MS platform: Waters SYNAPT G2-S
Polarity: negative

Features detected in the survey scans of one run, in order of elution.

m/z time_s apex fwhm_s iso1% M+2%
390.836 238 1.5e2 6 - -
117.928 238 1.2e2 22 - -
246.894 238 1.1e2 6 - -
275.850 238 8.0e1 8 - -
265.827 238 7.5e1 11 - -
180.972 239 2.0e2 25 - -
270.828 239 1.2e2 8 - -
134.894 239 1.1e2 10 - -
256.954 239 9.7e1 16 - -
381.832 240 1.8e2 8 - -
458.813 240 1.0e2 8 - -
272.878 240 7.4e1 18 - -
114.989 241 2.6e2 5 - -
324.860 241 1.8e2 28 - -
172.882 241 1.1e2 14 - -
156.891 241 1.0e2 18 - -
543.767 241 6.4e1 10 - -
310.929 242 2.0e2 25 - -
321.854 242 1.8e2 4 - -
520.846 242 1.6e2 35 - -
198.935 242 1.2e2 8 - -
341.864 242 1.2e2 5 - -
291.882 243 2.2e2 8 - -
459.811 243 1.3e2 9 - -
413.806 243 1.2e2 14 - -
356.829 243 8.6e1 6 - -
376.874 245 1.0e2 9 - -
182.908 246 1.7e2 12 - -
208.957 246 1.4e2 10 - -
336.855 246 1.1e2 9 - -
162.954 247 2.0e2 19 - -
154.895 247 1.8e2 11 - -
372.899 247 1.6e2 8 - -
270.831 247 1.4e2 9 - -
227.884 247 1.1e2 7 - -
375.815 247 1.0e2 17 - -
330.838 247 6.8e1 12 - -
378.856 248 2.4e2 15 - -
238.877 248 2.4e2 11 - -
391.842 248 2.2e2 9 - -
